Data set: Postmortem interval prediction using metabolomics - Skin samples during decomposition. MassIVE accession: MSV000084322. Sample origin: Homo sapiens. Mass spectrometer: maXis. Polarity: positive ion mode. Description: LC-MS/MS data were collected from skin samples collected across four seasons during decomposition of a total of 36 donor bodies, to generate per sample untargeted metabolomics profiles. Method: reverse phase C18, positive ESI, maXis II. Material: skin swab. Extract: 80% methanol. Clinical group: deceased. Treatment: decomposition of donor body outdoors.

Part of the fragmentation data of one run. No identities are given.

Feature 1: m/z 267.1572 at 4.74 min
105.0343 14
105.0709 25
107.0856 18
110.0962 19
164.1068 21
191.1286 20
194.1253 14
231.1165 13
233.1559 15
247.2203 13
249.1469 15
250.1564 31
265.1045 12
267.1537 100

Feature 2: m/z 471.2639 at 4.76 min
97.1016 18
125.0629 14
211.1040 15
227.1239 68
233.0796 62
238.0925 14
245.1605 13
261.1089 100
262.1214 14
274.1524 16
283.1550 25
453.2449 33
454.3321 20
469.1518 31

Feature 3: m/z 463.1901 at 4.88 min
91.0597 10
151.0704 11
181.0880 11
201.1242 12
241.1728 12
243.0688 12
243.0878 13
251.1597 10
387.2040 12
401.2298 11
424.0584 9
461.2413 12
461.2794 13
463.1910 100

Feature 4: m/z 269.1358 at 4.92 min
83.0882 8
85.0650 8
99.0795 11
110.9455 2
111.0841 3
123.0937 9
155.0944 3
164.0816 4
167.1443 2
217.0259 6
233.1617 8
245.0344 5
267.1404 15
269.1331 100

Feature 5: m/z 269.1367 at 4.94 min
99.0464 11
121.0914 8
167.1128 6
171.0501 5
179.1371 5
200.1105 6
209.1502 7
213.0806 6
229.0217 8
251.1601 11
251.2010 2
267.1405 12
269.1339 100

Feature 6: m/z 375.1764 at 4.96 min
105.0372 11
147.0302 9
149.0394 13
149.0577 32
167.0750 11
195.1214 10
233.0569 12
245.1172 12
259.1251 13
291.1836 12
298.1750 13
343.0785 12
357.3518 10
375.1763 100

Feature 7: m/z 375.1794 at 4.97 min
89.0630 38
105.0309 41
109.1027 39
141.0932 42
149.0636 100
191.1369 26
200.1150 33
209.1217 43
244.1244 28
258.1643 32
275.1378 26
285.0468 40
299.1495 31
355.1169 30

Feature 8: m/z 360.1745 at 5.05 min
94.0759 7
105.0328 11
107.0737 8
115.0805 7
135.1078 8
162.9866 7
163.0189 7
163.0750 100
164.0645 7
164.0841 6
179.0552 7
221.1450 6
319.0870 6
341.1669 9

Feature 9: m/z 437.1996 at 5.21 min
140.0306 68
147.1161 100
151.1051 84
171.1083 65
187.0535 81
187.1466 66
197.1335 75
225.0650 100
241.0913 71
274.1411 76
362.1989 71
388.2314 71
417.2835 73
419.2498 82

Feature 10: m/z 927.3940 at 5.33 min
239.1735 23
306.1782 26
309.1700 31
365.2152 25
507.2413 42
627.2618 24
687.2777 21
747.3203 51
791.9914 31
867.3599 58
868.3280 28
922.9213 25
923.0108 74
924.0238 100

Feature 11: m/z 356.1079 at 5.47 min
101.0588 4
105.0339 28
144.1017 4
149.0596 100
197.0008 4
215.0099 8
267.0440 11
285.0693 11
303.2382 6
311.0800 19
337.2083 7
338.2434 8
354.2413 5
356.1084 22

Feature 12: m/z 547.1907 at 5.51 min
113.0973 4
207.0886 4
233.0775 12
234.0896 4
249.0936 4
337.0304 6
337.1028 100
337.2453 4
338.1047 28
339.0946 5
372.2528 4
387.2325 6
544.3179 4
545.3358 9

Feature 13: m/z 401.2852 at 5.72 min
95.0765 2
137.0994 2
163.0798 5
217.0854 2
227.1767 2
249.1883 2
268.1262 3
285.0619 4
345.1514 5
372.0876 2
382.1886 2
398.9659 2
399.0979 2
401.2849 100

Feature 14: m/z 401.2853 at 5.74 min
105.0382 3
111.0822 3
163.0756 6
177.0534 3
188.1397 3
211.1194 3
219.0086 7
255.0662 3
267.0656 3
286.1831 3
345.1405 3
399.2704 5
399.3090 6
401.2868 100

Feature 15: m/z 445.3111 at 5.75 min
93.0712 4
119.0809 4
165.1032 4
171.0917 4
233.0797 6
260.1021 4
277.1530 5
278.1401 4
295.1884 5
331.1456 4
421.0805 4
429.2404 4
443.2559 4
445.3134 100

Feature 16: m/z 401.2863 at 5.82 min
163.0746 4
215.0101 4
252.1762 3
271.0799 4
290.0223 3
297.2914 4
345.0929 5
345.1762 3
384.3092 5
385.2556 3
399.1816 5
399.2257 4
399.2526 4
401.2811 100

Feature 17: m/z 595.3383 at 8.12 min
99.0829 8
137.0999 9
177.0991 8
197.0789 8
225.1353 7
228.1438 7
248.2378 8
283.2345 8
407.3610 9
539.2706 10
593.3268 7
593.4114 12
593.4544 12
595.3395 100

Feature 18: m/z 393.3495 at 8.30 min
83.0885 93
97.1039 44
105.0702 43
139.1169 44
139.1451 100
187.1481 62
197.1335 43
199.1535 51
227.1671 46
245.2234 46
253.1917 48
295.2397 78
309.2533 80
313.2637 53

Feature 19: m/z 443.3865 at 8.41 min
95.0844 41
107.0888 29
109.1039 29
121.1028 39
136.1194 34
149.1230 33
163.1476 30
189.1611 35
203.1792 44
215.1824 30
271.2433 29
425.3534 46
441.3775 50
443.3830 100

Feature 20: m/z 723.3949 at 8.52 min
81.0520 12
131.1086 10
196.1703 9
203.1758 9
211.0508 11
330.2430 9
336.2635 9
396.2788 11
536.4009 10
668.1645 10
704.5126 9
721.4668 9
721.5112 27
723.3884 100

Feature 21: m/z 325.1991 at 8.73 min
169.0525 5
211.1192 9
214.0586 9
215.2467 5
236.2055 19
250.1166 6
261.8425 14
269.1303 6
276.7596 3
323.2148 13
325.1984 100

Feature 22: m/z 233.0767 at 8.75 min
166.9131 5
171.1965 5
233.0730 100

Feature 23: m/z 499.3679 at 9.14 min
105.0355 14
127.1457 24
175.1496 24
215.1013 18
217.1479 16
225.1690 15
230.1462 29
233.0827 17
397.3839 15
480.3979 15
496.4241 13
497.3506 30
497.4075 13
499.3723 100

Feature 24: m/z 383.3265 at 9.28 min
85.1037 6
110.0763 5
145.0328 2
149.1004 5
163.1301 8
163.1506 3
177.1544 4
213.1634 6
215.1679 7
231.1525 6
254.2740 7
315.2733 3
365.3077 5
383.3295 100

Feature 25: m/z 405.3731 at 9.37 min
95.0895 13
163.0538 8
164.0806 12
167.9685 4
181.1130 14
195.1384 8
217.1746 10
321.2445 10
339.8521 4
349.3052 13
357.1423 10
388.3546 7
403.2789 9
405.3705 100

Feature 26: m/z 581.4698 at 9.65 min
91.0544 6
109.1052 7
207.0414 7
250.2517 10
262.2473 42
263.1984 7
273.2381 7
300.3017 6
301.3113 5
426.3797 6
562.4890 8
562.5244 18
563.5198 16
581.4702 100

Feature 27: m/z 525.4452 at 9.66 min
157.1006 9
165.1285 9
183.0964 10
233.2364 9
269.2332 12
278.0880 3
300.2234 7
306.3068 3
311.2922 6
508.4748 4
510.3441 6
523.1954 4
523.4321 8
525.4499 100

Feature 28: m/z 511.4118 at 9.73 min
117.0542 7
128.9160 7
185.1245 16
187.9375 7
227.1012 21
227.1413 11
241.1235 20
243.7943 16
260.1529 7
282.2904 13
327.3427 14
378.3762 8
434.8312 7
511.4121 100

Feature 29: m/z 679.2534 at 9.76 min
186.1592 6
242.1896 8
283.2691 15
337.0293 6
337.1071 46
338.1049 13
339.1098 8
346.2681 7
365.0836 9
365.1366 100
366.1308 22
367.1428 8
381.2503 8
396.2572 7

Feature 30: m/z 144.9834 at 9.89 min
103.9523 12
116.9736 13
121.9387 10
121.9701 100
131.9660 6
144.9812 89

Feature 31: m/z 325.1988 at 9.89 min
83.8843 2
133.1173 2
149.0825 2
189.1433 1
218.1728 2
238.9378 2
281.2009 2
307.1939 4
322.0580 2
325.1973 100

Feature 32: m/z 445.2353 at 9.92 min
107.9664 13
158.9679 26
232.0258 14
243.9432 20
259.0226 14
261.0503 39
289.1121 17
307.0123 20
315.0516 14
315.0888 17
343.1549 12
429.8534 17
443.3317 35
445.2338 100
